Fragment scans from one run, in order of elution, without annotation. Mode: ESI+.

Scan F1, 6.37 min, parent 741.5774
+++, over 40%: 600.506. ++, 10 to 40%: 682.499. +, up to 10%: 313.273	314.278	557.510	558.511	599.501	681.504.

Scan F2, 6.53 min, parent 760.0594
+++, over 40%: 184.073. ++, 10 to 40%: 185.076	739.570. +, up to 10%: 125.000	556.503	597.485	680.496	721.476	760.061.

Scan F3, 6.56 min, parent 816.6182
+++, over 40%: 758.566. ++, 10 to 40%: 184.073. +, up to 10%: 631.562	675.533.

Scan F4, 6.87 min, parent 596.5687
+++, over 40%: 596.571. ++, 10 to 40%: 59.063	453.385	579.459. +, up to 10%: 209.151	253.111	459.012	479.374	523.404	561.462.

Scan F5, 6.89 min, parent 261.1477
+++, over 40%: 98.976	99.981	140.004. ++, 10 to 40%: 141.002	158.995	159.031	159.998	160.037	201.064	242.943.

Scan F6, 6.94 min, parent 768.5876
+++, over 40%: 627.533	768.578. ++, 10 to 40%: 184.074. +, up to 10%: 341.305.

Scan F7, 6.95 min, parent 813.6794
+++, over 40%: 184.074	813.674. ++, 10 to 40%: 628.529	753.584. +, up to 10%: 185.076	186.079	262.039	627.527	628.556	694.527.

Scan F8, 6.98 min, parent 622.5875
+++, over 40%: 622.582. ++, 10 to 40%: 59.062. +, up to 10%: 510.183	564.531.

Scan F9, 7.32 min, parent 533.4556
+++, over 40%: 516.416	533.454. ++, 10 to 40%: 143.016	144.019	329.216	330.220. +, up to 10%: 55.020	89.007	115.021	263.163.

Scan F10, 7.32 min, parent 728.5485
+++, over 40%: 728.550. ++, 10 to 40%: 339.288	390.277	587.538. +, up to 10%: 337.274	364.267	365.299	392.287	462.302	710.566.

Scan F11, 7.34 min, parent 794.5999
+++, over 40%: 653.548	794.593. ++, 10 to 40%: 184.073.

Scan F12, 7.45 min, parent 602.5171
+++, over 40%: 88.114	602.510. ++, 10 to 40%: 212.116. +, up to 10%: 91.059	135.082	194.109	250.254	585.473.

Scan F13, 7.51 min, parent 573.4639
+++, over 40%: 573.461. ++, 10 to 40%: 59.063	538.487. +, up to 10%: 300.263	313.273	412.344	459.305	516.394	537.477	571.689.

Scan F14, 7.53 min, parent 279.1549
+++, over 40%: 98.976	158.997. ++, 10 to 40%: 149.023	159.033	177.007	201.047	219.053. +, up to 10%: 88.114	177.045	205.091.

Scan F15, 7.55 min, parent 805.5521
+++, over 40%: 184.074	413.271	414.269	747.604. ++, 10 to 40%: 414.312	415.276	622.446	664.555	664.584	746.510.

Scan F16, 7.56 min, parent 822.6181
+++, over 40%: 822.618. ++, 10 to 40%: 184.073	681.574	764.601. +, up to 10%: 185.076	625.513	763.596	766.537	784.547	784.585.

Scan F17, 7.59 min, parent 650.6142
+++, over 40%: 650.621. ++, 10 to 40%: 59.064. +, up to 10%: 88.114	177.093	348.325	490.399	570.455	592.567	632.583	633.567.

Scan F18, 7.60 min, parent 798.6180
+++, over 40%: 798.612. ++, 10 to 40%: 184.074	391.284	657.570. +, up to 10%: 149.023	185.079	279.160	656.571	763.600	784.577.

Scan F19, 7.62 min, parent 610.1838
+++, over 40%: 610.183. ++, 10 to 40%: 221.084	267.001	281.053	355.068	575.495. +, up to 10%: 299.059	400.995	415.033	577.106.

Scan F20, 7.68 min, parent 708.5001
+++, over 40%: 663.453	708.506. ++, 10 to 40%: 495.260	551.326	607.388. +, up to 10%: 439.198	648.237	667.229	673.540	691.454.

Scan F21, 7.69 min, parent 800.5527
+++, over 40%: 800.549. ++, 10 to 40%: 741.480. +, up to 10%: 162.956	184.072	392.285	393.285	579.535	659.578	740.531	782.637.

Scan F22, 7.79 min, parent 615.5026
+++, over 40%: 615.500. ++, 10 to 40%: 59.062. +, up to 10%: 282.015	331.188	580.378	583.456	583.482.

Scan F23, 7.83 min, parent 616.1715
+++, over 40%: 616.173. ++, 10 to 40%: 557.163. +, up to 10%: 59.060	497.119	498.136	498.148.

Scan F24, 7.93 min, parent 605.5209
+++, over 40%: 279.115. ++, 10 to 40%: 59.062	195.116	215.133	223.055	225.069	297.126	335.180	549.245	564.441.

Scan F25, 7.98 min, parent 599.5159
+++, over 40%: 599.510. ++, 10 to 40%: 59.063. +, up to 10%: 433.200	511.363	511.387	543.371	564.495	581.449.

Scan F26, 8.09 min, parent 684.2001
+++, over 40%: 684.200. ++, 10 to 40%: 341.016	355.067	429.088. +, up to 10%: 207.032	221.086	266.993	281.051	359.027	400.985.

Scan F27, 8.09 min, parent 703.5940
+++, over 40%: 703.591. ++, 10 to 40%: 59.063	184.074. +, up to 10%: 173.078	312.328.

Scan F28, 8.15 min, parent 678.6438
+++, over 40%: 413.308	618.174	661.425. ++, 10 to 40%: 59.063	88.113	404.311	506.348	563.544	580.524	661.628.

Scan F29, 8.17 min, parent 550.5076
+++, over 40%: 421.357	477.420	550.509. ++, 10 to 40%: 107.050	149.059	150.063	167.070	420.355	476.414	533.485.

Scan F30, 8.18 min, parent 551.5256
+++, over 40%: 421.356	422.360	477.419	478.424. ++, 10 to 40%: 107.050	149.060	150.063	151.065	168.073	534.489.

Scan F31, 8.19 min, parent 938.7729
+++, over 40%: 391.284	548.502. ++, 10 to 40%: 149.023	419.351	475.414	938.778. +, up to 10%: 167.034	261.148	279.159	531.477.

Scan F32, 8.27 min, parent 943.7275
+++, over 40%: 413.265	943.731. ++, 10 to 40%: 553.457.

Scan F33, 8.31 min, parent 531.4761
+++, over 40%: 149.059	419.350	475.412. ++, 10 to 40%: 107.050	163.111	167.069	259.167	260.173. +, up to 10%: 165.055	221.119.

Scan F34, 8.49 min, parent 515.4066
+++, over 40%: 88.116	125.107	143.016	329.214. +, up to 10%: 102.131.

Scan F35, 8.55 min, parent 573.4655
+++, over 40%: 573.464. ++, 10 to 40%: 59.062. +, up to 10%: 182.191	413.274	453.185	453.197	513.246.

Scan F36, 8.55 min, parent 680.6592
+++, over 40%: 663.453. ++, 10 to 40%: 495.260	551.327	607.385	680.661. +, up to 10%: 383.315	439.198	645.563	663.598.

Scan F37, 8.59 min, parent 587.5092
+++, over 40%: 59.065. ++, 10 to 40%: 59.059.

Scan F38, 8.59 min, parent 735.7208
+++, over 40%: 88.113	630.630	735.718. ++, 10 to 40%: 184.071	185.074	262.253	610.262	648.594	648.632. +, up to 10%: 124.993.

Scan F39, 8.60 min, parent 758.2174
+++, over 40%: 758.216. ++, 10 to 40%: 281.049	503.107. +, up to 10%: 221.085	299.057	326.966	341.017	355.071	415.037	429.089.

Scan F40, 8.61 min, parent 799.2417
+++, over 40%: 799.237. ++, 10 to 40%: 391.284	392.288. +, up to 10%: 59.063	121.030	149.026	150.028	167.035	280.164.

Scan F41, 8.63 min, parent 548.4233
+++, over 40%: 475.412	548.423. ++, 10 to 40%: 149.060	167.070	419.351. +, up to 10%: 107.048	163.110	205.123	358.252	531.476.

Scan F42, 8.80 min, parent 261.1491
+++, over 40%: 98.977. ++, 10 to 40%: 99.978	140.011	158.996	159.030	159.996	220.058. +, up to 10%: 116.982	141.003	200.017.

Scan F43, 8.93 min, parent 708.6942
+++, over 40%: 708.691. ++, 10 to 40%: 59.063. +, up to 10%: 88.113	409.338	435.346	632.629	655.649	673.677	690.667	706.440.

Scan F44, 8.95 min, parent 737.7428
+++, over 40%: 737.742. ++, 10 to 40%: 88.113	632.626	720.578. +, up to 10%: 432.283	579.539	650.643	702.555	702.583	720.524.

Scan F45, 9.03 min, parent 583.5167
+++, over 40%: 59.063	269.224	583.519. +, up to 10%: 95.087	199.150	282.253	297.121	309.274	310.275	566.535.

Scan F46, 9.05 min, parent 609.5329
+++, over 40%: 59.063	269.224	592.612. ++, 10 to 40%: 489.247	549.276	592.585	592.648. +, up to 10%: 88.112	574.540	592.530.

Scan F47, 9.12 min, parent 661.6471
+++, over 40%: 626.609. +, up to 10%: 346.336	360.351	644.616.

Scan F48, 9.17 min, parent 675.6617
+++, over 40%: 640.624. ++, 10 to 40%: 360.351	675.661. +, up to 10%: 658.635.

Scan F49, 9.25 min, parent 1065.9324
+++, over 40%: 391.283	640.625. ++, 10 to 40%: 149.024	675.662	1065.931. +, up to 10%: 167.035	279.159	360.351	408.311	658.637.

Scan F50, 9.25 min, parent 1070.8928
+++, over 40%: 413.265	680.617	1070.889.

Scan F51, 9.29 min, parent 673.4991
+++, over 40%: 638.613. ++, 10 to 40%: 358.339.

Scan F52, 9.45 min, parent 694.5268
+++, over 40%: 579.534. ++, 10 to 40%: 694.527. +, up to 10%: 88.113	253.251	641.636	677.657.

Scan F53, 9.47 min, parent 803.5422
+++, over 40%: 413.265. ++, 10 to 40%: 803.538.

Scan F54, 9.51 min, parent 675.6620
+++, over 40%: 640.625. ++, 10 to 40%: 360.351	675.661. +, up to 10%: 658.636.

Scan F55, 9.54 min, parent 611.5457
+++, over 40%: 59.063	269.226	611.542. ++, 10 to 40%: 356.047	356.066	531.367	551.263	576.561. +, up to 10%: 309.282	576.485.

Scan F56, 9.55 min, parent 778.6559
+++, over 40%: 743.615	778.654. ++, 10 to 40%: 221.046	473.326	491.335	761.625. +, up to 10%: 237.042	461.291	479.299	725.602.

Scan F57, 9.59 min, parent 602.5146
+++, over 40%: 88.113	602.507. ++, 10 to 40%: 212.118. +, up to 10%: 127.115	269.221	441.317	482.219	483.362	483.382	555.279.

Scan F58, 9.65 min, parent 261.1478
+++, over 40%: 98.977	158.995	201.061. ++, 10 to 40%: 99.982	139.999	141.002	158.047	160.000	160.033	201.030.

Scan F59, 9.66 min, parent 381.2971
+++, over 40%: 381.299. ++, 10 to 40%: 214.960	260.951	260.964. +, up to 10%: 88.116	172.947	238.922	259.946	278.971	363.313.

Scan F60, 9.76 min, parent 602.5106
+++, over 40%: 88.113	602.508. ++, 10 to 40%: 212.122. +, up to 10%: 434.937	483.375	543.559.

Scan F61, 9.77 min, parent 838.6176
+++, over 40%: 838.625. ++, 10 to 40%: 533.749	761.507	773.539	791.550. +, up to 10%: 521.253	613.891	653.542	773.501	779.595.

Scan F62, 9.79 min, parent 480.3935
+++, over 40%: 88.113	480.394. ++, 10 to 40%: 89.116. +, up to 10%: 90.122	223.055	372.970	390.978	463.299	463.394.

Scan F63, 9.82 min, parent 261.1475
+++, over 40%: 98.976. ++, 10 to 40%: 99.979	140.000	141.004	158.997	159.029	160.000	160.035	201.060	226.171.

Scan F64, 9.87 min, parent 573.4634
+++, over 40%: 573.468. ++, 10 to 40%: 59.062. +, up to 10%: 149.025.

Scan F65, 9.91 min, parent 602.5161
+++, over 40%: 88.113	602.515. ++, 10 to 40%: 212.117. +, up to 10%: 441.349	483.351	585.556.

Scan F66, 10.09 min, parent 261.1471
+++, over 40%: 98.976. ++, 10 to 40%: 99.978	140.002	141.007	158.994	159.032	159.998	160.036	201.023	201.057.

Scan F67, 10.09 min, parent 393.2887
+++, over 40%: 149.022	150.027	151.028	393.291. ++, 10 to 40%: 167.033	168.033	169.039. +, up to 10%: 121.028	272.939	281.164.

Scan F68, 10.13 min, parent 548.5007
+++, over 40%: 149.060	419.349	475.409	548.499. ++, 10 to 40%: 107.050	163.109	167.072	419.366	468.384	531.477.

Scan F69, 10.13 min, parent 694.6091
+++, over 40%: 579.530	694.608. ++, 10 to 40%: 677.580. +, up to 10%: 153.090	219.138	417.329	431.358	457.368	485.390	677.715.

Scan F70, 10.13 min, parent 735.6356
+++, over 40%: 59.062	184.069	700.680. ++, 10 to 40%: 217.114	262.985	473.388	616.169	718.722. +, up to 10%: 125.001.

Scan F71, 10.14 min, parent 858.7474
+++, over 40%: 858.742. ++, 10 to 40%: 561.479	599.503	840.805. +, up to 10%: 559.463	563.499	573.473	585.484	599.475	793.553.

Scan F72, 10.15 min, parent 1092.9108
+++, over 40%: 1057.870	1092.902. ++, 10 to 40%: 245.081	451.245	703.521	767.648	787.580	973.817. +, up to 10%: 491.315	497.359.

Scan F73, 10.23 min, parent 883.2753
+++, over 40%: 883.273. ++, 10 to 40%: 578.815	579.823	580.823	610.872	611.877. +, up to 10%: 581.834	612.888	613.887	877.720.

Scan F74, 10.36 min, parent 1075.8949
+++, over 40%: 1075.884. ++, 10 to 40%: 491.314	787.584	788.583. +, up to 10%: 351.193	451.247	479.242	480.243	1057.868	1058.872.

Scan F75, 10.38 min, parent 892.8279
+++, over 40%: 857.702	892.820. ++, 10 to 40%: 88.112	323.097	575.371	827.632	827.664	845.673	875.709. +, up to 10%: 845.645.

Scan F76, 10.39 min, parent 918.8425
+++, over 40%: 613.887. ++, 10 to 40%: 614.893. +, up to 10%: 612.882.

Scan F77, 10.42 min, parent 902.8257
+++, over 40%: 602.521	603.523	604.534	605.539. ++, 10 to 40%: 601.517	885.784. +, up to 10%: 577.501	628.537	629.537	885.752.

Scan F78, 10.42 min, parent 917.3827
+++, over 40%: 612.880	613.887. ++, 10 to 40%: 611.877	614.894. +, up to 10%: 914.405.

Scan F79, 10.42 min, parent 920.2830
+++, over 40%: 613.890	614.892	615.896. +, up to 10%: 612.881	616.899.

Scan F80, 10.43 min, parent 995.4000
+++, over 40%: 995.397. ++, 10 to 40%: 102.129. +, up to 10%: 88.114	100.111	609.851	610.860	613.895.

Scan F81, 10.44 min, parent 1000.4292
+++, over 40%: 1000.429. ++, 10 to 40%: 102.129. +, up to 10%: 60.083	100.113	103.132	613.895	614.892	655.565	918.276	997.227.

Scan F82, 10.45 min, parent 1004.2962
+++, over 40%: 922.297	1004.297. ++, 10 to 40%: 102.129. +, up to 10%: 103.132	919.255	1001.195.

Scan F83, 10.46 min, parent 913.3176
+++, over 40%: 913.315. ++, 10 to 40%: 608.859	609.865	610.872	611.876	612.883. +, up to 10%: 607.852	613.887	614.895	910.393.

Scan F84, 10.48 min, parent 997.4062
+++, over 40%: 997.407. ++, 10 to 40%: 102.129. +, up to 10%: 100.110	103.131	611.876	612.881	668.849	709.845	915.267	937.585.

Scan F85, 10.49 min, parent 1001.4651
+++, over 40%: 102.128. ++, 10 to 40%: 919.276. +, up to 10%: 103.132	655.552	656.566	699.522.

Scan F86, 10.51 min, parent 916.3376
+++, over 40%: 611.876	612.883	916.332. ++, 10 to 40%: 613.889. +, up to 10%: 610.871	614.891.

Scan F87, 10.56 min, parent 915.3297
+++, over 40%: 610.871	611.877	915.327. ++, 10 to 40%: 612.884	613.889. +, up to 10%: 609.865	614.893.

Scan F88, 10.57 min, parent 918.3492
+++, over 40%: 613.886	918.342. ++, 10 to 40%: 612.883	614.895. +, up to 10%: 915.405.

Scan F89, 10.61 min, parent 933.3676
+++, over 40%: 933.372. ++, 10 to 40%: 612.885	628.910	629.917. +, up to 10%: 585.535	611.542	613.890	630.912	676.536	930.394.

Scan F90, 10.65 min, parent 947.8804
+++, over 40%: 947.872. ++, 10 to 40%: 88.113	643.932	644.938. +, up to 10%: 89.117	577.512	611.879	612.877	613.898	642.930.

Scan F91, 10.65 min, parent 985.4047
+++, over 40%: 985.402. +, up to 10%: 59.063	88.113	637.576	639.584	640.570	967.790.

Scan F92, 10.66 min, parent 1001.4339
+++, over 40%: 1001.429. ++, 10 to 40%: 102.128	919.256. +, up to 10%: 184.075	185.072	659.496	699.544	941.622	941.742	983.793.

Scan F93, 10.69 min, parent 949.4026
+++, over 40%: 949.396. ++, 10 to 40%: 612.883	644.938	645.946. +, up to 10%: 611.877	613.887	614.891	643.934	646.944.

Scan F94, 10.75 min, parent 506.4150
+++, over 40%: 116.144. ++, 10 to 40%: 88.114	506.420.

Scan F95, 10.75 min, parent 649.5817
+++, over 40%: 562.401. ++, 10 to 40%: 88.112	369.333	369.353	373.312. +, up to 10%: 179.181	243.200	361.319	632.620.

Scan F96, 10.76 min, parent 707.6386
+++, over 40%: 59.062	707.639. ++, 10 to 40%: 690.723. +, up to 10%: 592.554	610.525	630.522.

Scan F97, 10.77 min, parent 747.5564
+++, over 40%: 747.557. ++, 10 to 40%: 319.194	369.351	379.215. +, up to 10%: 161.133	175.148	189.168	299.274	337.201	649.497.

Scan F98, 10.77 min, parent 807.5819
+++, over 40%: 747.557. ++, 10 to 40%: 319.194	369.353	379.213	748.555	807.586. +, up to 10%: 337.203	370.356.

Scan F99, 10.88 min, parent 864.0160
+++, over 40%: 590.553	762.589. ++, 10 to 40%: 564.543	564.556	577.510	578.525	589.539	589.550	590.535	604.526.

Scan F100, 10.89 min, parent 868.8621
+++, over 40%: 580.535	581.537. ++, 10 to 40%: 579.533.

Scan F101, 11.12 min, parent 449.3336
+++, over 40%: 59.063	449.334. +, up to 10%: 102.130	241.050	389.085.

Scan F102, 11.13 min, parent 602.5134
+++, over 40%: 88.113	602.515. +, up to 10%: 212.115	427.299	483.362	555.256.

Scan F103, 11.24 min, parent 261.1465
+++, over 40%: 98.975. ++, 10 to 40%: 99.979	140.002	141.005	158.995	159.033	160.001	160.037	201.021	201.062.

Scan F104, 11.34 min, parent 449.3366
+++, over 40%: 59.063	449.336. +, up to 10%: 102.128.

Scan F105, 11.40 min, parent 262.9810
+++, over 40%: 262.981. ++, 10 to 40%: 98.977	101.009	101.951	104.992	143.019	143.057	203.075	203.115	220.972.

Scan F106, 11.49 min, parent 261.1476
+++, over 40%: 98.976. ++, 10 to 40%: 99.979	140.002	141.005	158.997	159.032	160.002	160.036	242.969. +, up to 10%: 201.026.

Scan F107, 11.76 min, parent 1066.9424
+++, over 40%: 1066.946. ++, 10 to 40%: 177.163	444.373	793.682	1049.921. +, up to 10%: 285.257	347.273	537.443	603.509	899.780.

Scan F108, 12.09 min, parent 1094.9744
+++, over 40%: 1094.974. ++, 10 to 40%: 444.374	793.681	821.713	1077.951. +, up to 10%: 177.164	285.258	537.443	631.536	927.810.

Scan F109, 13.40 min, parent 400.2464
+++, over 40%: 88.113. ++, 10 to 40%: 271.154	339.969	383.277	400.248. +, up to 10%: 102.128	256.962	257.969.

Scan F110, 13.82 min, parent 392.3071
+++, over 40%: 149.023	150.027. ++, 10 to 40%: 167.034. +, up to 10%: 57.072	71.087	113.133	168.037	271.940	279.158	280.162.

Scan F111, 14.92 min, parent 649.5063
+++, over 40%: 562.399. ++, 10 to 40%: 88.113	649.501. +, up to 10%: 259.283	552.484	619.177.

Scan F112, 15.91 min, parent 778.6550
+++, over 40%: 743.615	778.654. ++, 10 to 40%: 221.047	473.328	491.343	761.624. +, up to 10%: 237.042	617.179	725.609	731.589.

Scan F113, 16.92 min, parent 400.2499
+++, over 40%: 88.113. ++, 10 to 40%: 339.968	383.284	400.247. +, up to 10%: 102.129	256.963	257.969	271.155	357.985.

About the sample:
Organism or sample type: Homo sapiens
Material: subretinal fluid
Clinical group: control
Data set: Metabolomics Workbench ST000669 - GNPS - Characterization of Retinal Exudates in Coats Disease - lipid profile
